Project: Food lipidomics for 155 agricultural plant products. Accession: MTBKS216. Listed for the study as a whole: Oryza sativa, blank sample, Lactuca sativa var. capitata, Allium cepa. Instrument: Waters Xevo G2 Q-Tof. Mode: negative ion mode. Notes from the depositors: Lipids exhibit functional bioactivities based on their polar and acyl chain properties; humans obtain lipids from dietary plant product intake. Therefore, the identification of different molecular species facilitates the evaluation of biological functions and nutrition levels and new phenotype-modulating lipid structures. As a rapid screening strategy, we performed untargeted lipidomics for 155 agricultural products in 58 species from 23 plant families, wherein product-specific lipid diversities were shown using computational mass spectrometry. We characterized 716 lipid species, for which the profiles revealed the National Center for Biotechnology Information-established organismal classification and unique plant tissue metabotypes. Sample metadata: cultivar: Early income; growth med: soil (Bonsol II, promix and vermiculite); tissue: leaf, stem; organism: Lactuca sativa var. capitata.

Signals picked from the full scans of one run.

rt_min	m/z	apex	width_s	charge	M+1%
6.76	842.599	2.1e2	3	-	-
6.76	109.039	5.4e2	3	-	-
6.76	758.475	3.4e2	3	-	-
6.76	870.621	3.9e2	4	-	-
6.76	324.717	1.8e2	1	-	-
6.77	669.455	6.9e2	7	-	-
6.77	672.474	6.1e2	6	-	-
6.78	691.433	3.3e2	2	1	52
6.78	769.437	2.0e2	6	-	-
6.79	694.459	5.0e2	3	-	-
6.79	915.667	3.0e2	2	-	-
6.79	199.806	2.8e2	2	-	-
6.80	136.052	2.7e2	3	-	-
6.80	195.811	4.9e2	2	-	-
6.80	187.940	1.9e2	1	-	-
6.80	1097.797	1.6e2	2	-	-
6.80	870.620	3.0e2	3	-	-
6.80	954.501	1.6e2	2	-	-
6.81	134.038	2.6e2	3	-	-
6.82	916.700	2.2e2	1	-	-
6.82	1096.792	2.0e2	2	-	-
6.82	481.489	1.7e2	1	-	-
6.82	697.480	4.0e2	4	1	61
6.83	1131.771	2.2e2	4	-	-
6.83	842.588	2.0e2	2	-	-
6.83	802.563	2.0e2	3	-	-
6.83	1036.797	2.0e2	2	-	-
6.83	1091.753	2.0e2	2	-	-
6.83	1061.808	3.9e2	2	-	-
6.83	791.411	3.0e2	2	-	-
6.83	756.448	2.4e2	2	-	-
6.83	692.442	2.1e2	1	-	-
6.83	148.048	1.6e2	3	-	-
6.83	673.477	4.7e2	1	-	-
6.84	691.432	2.6e2	2	-	-
6.84	815.399	1.9e2	1	-	-
6.84	505.497	2.6e2	4	-	-
6.85	485.283	2.5e2	3	-	-
6.85	1446.959	5.2e2	2	-	-
6.85	1062.782	4.2e2	2	1	38
6.85	1059.809	3.3e2	4	-	-
6.85	791.407	3.1e2	2	-	-
6.85	942.714	1.7e2	3	-	-
6.85	951.530	2.0e2	1	-	-
6.85	1448.939	1.9e2	2	-	-
6.86	130.039	1.9e2	2	-	-
6.86	110.038	1.8e2	3	-	-
6.87	938.541	5.9e2	1	1	56
6.87	1051.761	2.5e2	2	-	-
6.87	952.526	2.4e2	2	-	-
6.87	124.051	2.0e2	3	-	-
6.87	793.444	2.0e2	2	-	-
6.87	485.289	1.7e2	2	-	-
6.87	870.620	2.5e2	2	-	-
6.87	769.452	1.9e2	2	-	-
6.88	727.412	4.2e2	2	-	-
6.88	1060.815	3.8e2	2	-	-
6.88	670.459	2.3e2	2	-	-
6.88	122.037	2.1e2	2	-	-
6.88	534.496	1.8e2	1	-	-
6.89	846.713	3.4e2	2	-	-
6.89	142.881	3.2e2	1	-	-
6.90	197.808	4.8e2	4	-	-
6.90	691.433	3.8e2	2	-	-
6.90	865.603	2.0e2	2	-	-
6.90	865.633	4.0e2	2	-	-
6.90	939.520	2.9e2	2	-	-
6.90	1443.914	3.3e2	3	-	-
6.90	1087.823	3.1e2	1	-	-
6.91	533.498	5.3e2	2	-	-
6.91	698.495	2.3e2	2	-	-
6.91	951.519	1.7e2	2	-	-
6.91	1059.791	1.7e2	2	-	-
6.91	791.422	3.8e2	4	-	-
6.92	144.879	3.8e2	2	-	-
6.92	846.702	2.9e2	2	-	-
6.92	842.579	2.0e2	2	-	-
6.92	110.039	1.7e2	2	-	-
6.92	322.717	2.1e2	3	-	-
6.92	673.463	4.5e2	2	-	-
6.93	721.490	2.9e2	2	-	-
6.93	739.451	2.7e2	1	-	-
6.93	113.000	2.2e2	1	-	-
6.93	320.716	2.6e2	3	-	-
6.93	174.955	2.3e2	1	-	-
6.94	127.054	1.6e2	3	-	-
6.94	673.476	3.7e2	3	-	-
6.94	870.615	1.9e2	2	1	73
6.95	1443.942	3.6e2	3	-	-
6.95	769.436	3.2e2	2	-	-
6.95	144.880	2.7e2	2	-	-
6.95	671.575	1.9e2	2	-	-
6.95	672.467	6.2e2	1	-	-
6.95	939.543	5.0e2	2	-	-
6.95	694.457	3.5e2	2	-	-
6.97	694.446	4.7e2	2	-	-
6.97	106.041	2.4e2	3	-	-
6.97	197.811	4.3e2	2	-	-
6.97	485.278	2.6e2	1	-	-
6.97	579.578	2.2e2	2	-	-
6.97	322.713	1.6e2	2	-	-
6.97	1085.818	2.3e2	1	-	-
6.97	791.428	2.1e2	3	-	-
6.97	698.497	1.8e2	2	-	-
6.98	842.626	2.2e2	2	-	-
6.98	124.052	2.1e2	4	-	-
6.98	843.605	1.6e2	2	-	-
6.98	681.598	6.0e2	2	1	44
6.98	870.631	3.2e2	2	-	-
6.98	533.483	2.3e2	3	-	-
6.99	109.039	6.0e2	3	-	-
6.99	793.435	3.2e2	2	-	-
6.99	1447.950	4.6e2	11	-	-
7.00	697.478	5.5e2	7	-	-
7.00	672.585	2.5e2	2	-	-
7.00	322.718	3.2e2	1	-	-
7.00	142.883	2.3e2	2	-	-
7.00	802.572	2.2e2	2	-	-
7.00	561.527	3.2e2	2	-	-
7.00	144.882	2.6e2	4	-	-
7.01	791.408	3.0e2	3	1	61
7.01	123.057	2.9e2	4	-	-
7.01	672.476	6.9e2	6	-	-
7.01	937.527	5.7e2	4	-	-
7.01	691.432	3.3e2	2	-	-
7.01	106.038	1.7e2	1	-	-
7.02	698.578	2.1e2	3	-	-
7.02	139.008	1.6e2	2	-	-
7.03	670.454	3.4e2	4	-	-
7.03	1443.940	3.1e2	4	-	-
7.03	757.456	2.0e2	2	-	-
7.03	747.617	1.9e2	4	-	-
7.04	785.589	2.4e2	1	-	-
7.04	136.052	1.8e2	3	-	-
7.05	758.471	2.2e2	2	-	-
7.05	795.612	3.3e2	2	-	-
7.05	871.623	3.3e2	1	-	-
7.05	824.542	1.8e2	1	-	-
7.05	599.553	4.3e2	3	-	-
7.05	1444.930	3.1e2	3	-	-
7.05	160.846	1.8e2	2	-	-
7.06	783.595	3.6e2	3	-	-
7.07	682.604	6.0e2	2	-	-
7.07	791.418	3.1e2	2	-	-
7.07	574.526	4.3e2	3	-	-
7.07	673.579	3.4e2	2	-	-
7.07	938.526	3.0e2	1	-	-
7.07	953.524	2.2e2	2	-	-
7.07	106.042	1.9e2	2	-	-
7.07	1039.805	1.8e2	3	-	-
7.07	915.709	7.0e2	2	-	-
7.07	144.883	3.6e2	2	-	-
7.07	916.749	2.6e2	2	-	-
7.07	1089.760	1.6e2	2	-	-
7.08	1037.790	6.6e2	4	-	-
7.08	915.733	5.4e2	3	-	-
7.08	1447.968	6.5e2	4	-	-
7.08	698.486	2.6e2	2	-	-
7.08	322.712	2.5e2	1	-	-
7.08	756.435	2.2e2	1	-	-
7.09	197.810	3.7e2	1	-	-
7.09	691.445	2.7e2	2	-	-
7.09	680.557	1.9e2	2	-	-
7.09	1038.789	5.2e2	2	-	-
7.09	656.606	2.8e2	3	-	-
7.09	692.449	2.2e2	2	-	-
7.09	110.037	2.1e2	1	-	-
7.09	1543.913	1.8e2	2	-	-
7.10	645.562	4.0e2	2	-	-
7.10	1445.959	6.4e2	4	-	-
7.10	951.519	4.2e2	1	-	-
7.10	681.555	3.4e2	3	-	-
7.10	830.646	2.6e2	2	-	-
7.10	655.589	6.7e2	4	-	-
7.10	842.600	2.2e2	2	-	-
7.10	699.491	2.1e2	1	-	-
7.11	656.591	5.0e2	1	-	-
7.11	1448.959	4.8e2	6	-	-
7.11	697.492	3.6e2	3	-	-
7.11	1444.950	3.0e2	6	-	-
7.11	134.033	1.6e2	1	-	-
7.11	829.652	7.1e2	4	1	47
7.11	795.631	6.1e2	5	-	-
7.11	940.536	3.5e2	1	-	-
7.11	646.577	1.7e2	2	-	-
7.12	937.539	6.2e2	4	1	65
7.12	758.458	2.7e2	3	-	-
7.12	756.457	2.6e2	4	-	-
7.12	142.883	3.6e2	3	-	-
7.12	734.463	3.2e2	2	-	-
7.12	137.012	1.7e2	3	-	-
7.13	195.810	4.6e2	2	-	-
7.13	829.640	4.8e2	2	-	-
7.13	197.810	3.8e2	4	-	-
7.13	952.527	2.0e2	3	-	-
7.14	144.887	2.0e2	2	-	-
7.14	1053.768	1.8e2	4	-	-
7.15	187.945	2.1e2	3	-	-
7.15	106.040	2.3e2	3	-	-
7.15	656.592	2.0e2	1	-	-
7.15	123.055	2.0e2	3	-	-
7.16	1423.955	4.5e2	1	-	-
7.16	670.449	3.2e2	2	-	-
7.16	324.720	2.1e2	3	-	-
7.16	199.807	4.0e2	3	-	-
7.16	1063.815	2.8e2	5	-	-
7.16	1061.820	2.5e2	2	-	-
7.16	951.514	2.9e2	1	-	-
7.16	870.631	2.4e2	5	-	-
7.17	197.807	4.4e2	4	-	-
7.18	130.041	3.4e2	2	-	-
7.18	691.439	3.0e2	3	-	-
7.18	796.639	1.9e2	1	-	-
7.19	125.036	2.0e2	2	-	-
7.19	792.431	1.6e2	2	-	-
7.19	180.838	6.4e2	4	-	-
7.19	1447.978	4.6e2	2	-	-
7.19	1449.965	3.3e2	3	-	-
7.19	1443.923	2.4e2	4	-	-
7.19	142.881	2.1e2	2	-	-
7.19	127.047	1.6e2	2	-	-
7.19	937.531	4.0e2	2	-	-
7.19	216.906	1.6e2	1	-	-
7.20	562.533	4.9e2	6	-	-
7.20	857.681	2.2e2	2	-	-
7.20	1448.976	6.0e2	3	-	-
7.21	1447.955	6.4e2	2	-	-
7.21	793.438	2.6e2	8	-	-
7.21	826.567	1.7e2	4	-	-
7.21	134.039	2.3e2	2	-	-
7.22	793.425	2.7e2	4	-	-
7.22	322.711	2.4e2	2	-	-
7.22	734.459	2.7e2	1	-	-
7.23	696.473	5.7e2	1	-	-
7.23	946.530	4.0e2	1	-	-
7.23	694.457	5.1e2	3	-	-
7.23	938.522	2.8e2	2	-	-
7.23	673.474	2.7e2	2	-	-
7.23	137.011	1.8e2	1	-	-
7.24	1448.958	3.9e2	2	-	-
7.24	698.489	1.9e2	2	-	-
7.24	951.526	2.5e2	3	-	-
7.25	691.432	3.0e2	3	-	-
7.25	146.881	2.0e2	2	-	-
7.25	195.808	3.0e2	2	-	-
7.25	942.728	2.6e2	1	-	-
7.25	142.885	2.1e2	2	-	-
7.25	127.052	1.9e2	3	-	-
7.26	130.036	2.1e2	2	-	-
7.26	1061.834	1.8e2	1	-	-
7.26	562.532	6.4e2	2	-	-
7.26	182.838	2.3e2	3	-	-
7.27	1449.970	3.0e2	1	-	-
7.27	199.802	2.7e2	2	-	-
7.27	941.739	2.6e2	3	-	-
7.27	219.846	1.9e2	2	-	-
7.28	195.812	5.2e2	3	-	-
7.28	1447.971	3.7e2	8	-	-
7.28	769.421	5.4e2	1	-	-
7.28	791.417	2.9e2	2	-	-
7.28	722.482	2.2e2	1	-	-
7.29	1448.966	5.7e2	3	-	-
7.29	1446.950	4.0e2	9	-	-
7.29	941.759	2.1e2	2	-	-
7.29	870.618	2.0e2	1	-	-
7.29	1065.843	1.8e2	3	-	-
7.29	694.447	6.0e2	1	-	-
7.29	562.531	5.4e2	4	-	-
7.30	142.881	3.2e2	2	-	-
7.30	692.437	2.0e2	3	-	-
7.30	320.710	1.9e2	2	-	-
7.30	197.805	3.3e2	2	-	-
7.31	694.453	5.9e2	2	-	-
7.31	793.441	3.3e2	1	-	-
7.31	1065.875	1.6e2	2	-	-
7.31	699.499	3.4e2	1	-	-
7.31	696.475	6.9e2	4	1	68
7.32	937.526	3.4e2	1	-	-
7.32	769.437	2.9e2	4	-	-
7.32	197.809	4.2e2	5	-	-
7.32	123.055	3.2e2	2	-	-
7.32	1449.991	2.5e2	3	-	-
7.32	288.750	1.6e2	1	-	-
7.33	1444.935	3.0e2	3	-	-
7.33	1450.985	2.2e2	2	-	-
7.33	320.720	2.1e2	2	-	-
7.34	672.461	5.0e2	1	-	-
7.34	753.435	2.5e2	1	-	-
7.35	195.813	2.8e2	2	-	-
7.35	1443.937	2.2e2	4	-	-
7.35	1449.984	4.5e2	4	-	-
7.35	142.884	3.4e2	3	-	-
7.35	951.519	2.7e2	2	-	-
7.35	793.426	1.7e2	3	-	-
7.36	870.620	2.2e2	3	-	-
7.36	134.033	1.7e2	2	-	-
7.36	194.925	1.6e2	1	-	-
7.36	802.567	2.1e2	2	-	-
7.36	670.466	1.7e2	2	-	-
7.37	508.518	3.7e2	3	-	-
7.37	939.539	2.9e2	3	-	-
7.37	320.717	2.7e2	2	-	-
7.37	1450.966	1.9e2	3	-	-
7.37	929.730	3.3e2	2	-	-
7.38	197.808	6.1e2	4	-	-
7.38	219.847	2.6e2	1	-	-
7.39	672.468	6.3e2	2	-	-
7.39	696.477	5.1e2	2	-	-
7.39	633.627	3.1e2	2	-	-
7.39	137.008	2.2e2	3	-	-
7.39	813.400	2.1e2	2	-	-
7.39	136.053	2.0e2	2	-	-
7.39	672.477	4.8e2	4	-	-
7.39	952.518	2.9e2	1	-	-
7.39	508.529	2.8e2	2	-	-
7.39	201.960	1.7e2	3	-	-
7.40	322.718	2.2e2	3	-	-
7.40	123.058	2.8e2	2	-	-
7.41	106.042	3.6e2	2	-	-
7.41	673.472	3.1e2	4	-	-
7.41	562.531	2.1e2	2	-	-
7.42	941.753	4.8e2	3	-	-
7.42	697.483	4.3e2	2	1	60
7.42	1443.945	1.7e2	1	-	-
7.42	195.812	2.9e2	2	-	-
7.43	929.745	5.8e2	3	-	-
7.43	758.481	2.1e2	3	-	-
7.43	942.744	4.2e2	2	-	-
7.43	142.882	2.4e2	4	-	-
7.43	1444.933	2.1e2	2	-	-
7.44	562.524	3.3e2	2	-	-
7.44	756.444	2.8e2	2	-	-
7.44	111.024	1.8e2	2	-	-
7.44	144.880	5.3e2	1	-	-
7.44	951.518	3.1e2	2	1	73
7.44	769.427	2.7e2	3	-	-
7.44	753.426	2.2e2	1	-	-
7.44	127.046	2.0e2	3	-	-
7.45	938.530	3.9e2	4	-	-
7.45	956.759	3.6e2	2	-	-
7.45	1445.948	3.1e2	1	-	-
7.45	670.453	3.6e2	5	-	-
7.45	123.057	1.9e2	2	-	-
7.46	1447.982	3.5e2	4	-	-
7.46	1449.972	1.7e2	3	-	-
7.46	672.469	6.2e2	3	-	-
7.46	1065.802	2.1e2	2	-	-
7.47	672.478	6.2e2	3	-	-
7.47	957.756	3.9e2	3	-	-
7.47	138.017	2.1e2	1	-	-
7.47	939.535	1.8e2	1	-	-
7.47	673.479	5.5e2	3	-	-
7.47	698.475	2.2e2	1	-	-
7.48	791.431	1.9e2	6	-	-
7.48	137.009	1.7e2	4	-	-
7.48	127.048	1.6e2	3	-	-
7.48	691.434	2.7e2	3	-	-
7.48	842.597	2.1e2	2	-	-
7.48	139.007	2.1e2	4	-	-
7.48	670.443	1.8e2	2	-	-
7.50	699.489	1.8e2	3	-	-
7.50	698.485	1.8e2	2	-	-
7.51	711.645	3.7e2	2	-	-
7.51	697.478	5.6e2	4	-	-
7.51	858.676	4.7e2	4	-	-
7.51	945.753	4.6e2	3	-	-
7.51	699.599	3.2e2	1	-	-
7.51	148.049	2.4e2	1	-	-
7.51	1443.934	2.1e2	2	-	-
7.51	757.451	2.0e2	1	-	-
7.51	792.434	1.8e2	4	-	-
7.52	793.414	2.8e2	1	-	-
7.52	195.816	1.8e2	3	-	-
7.52	970.764	1.6e2	2	-	-
7.52	561.516	3.9e2	3	-	-
7.52	933.745	3.4e2	2	-	-
7.52	870.622	2.9e2	2	-	-
7.52	699.610	2.7e2	2	-	-
7.52	969.780	2.1e2	2	1	86
7.52	692.437	1.7e2	2	-	-
7.52	703.659	1.8e2	2	-	-
7.53	670.451	3.2e2	2	-	-
7.53	1448.951	2.4e2	3	-	-
7.53	769.432	2.2e2	2	-	-
7.53	107.026	2.1e2	1	-	-
7.53	842.578	1.8e2	2	-	-
7.53	139.011	2.0e2	2	-	-
7.54	601.554	4.6e2	3	-	-
7.54	561.527	6.4e2	2	-	-
7.54	933.732	4.8e2	5	-	-
7.54	1445.943	3.3e2	2	-	-
7.54	123.057	2.0e2	7	-	-
7.55	975.819	3.0e2	3	-	-
7.55	142.879	2.1e2	2	-	-
7.55	946.780	1.6e2	2	-	-
7.55	1091.858	5.9e2	1	-	-
7.55	1141.867	1.8e2	2	-	-
7.55	697.490	6.0e2	2	-	-
7.55	1449.981	4.1e2	3	-	-
7.55	144.884	4.1e2	3	-	-
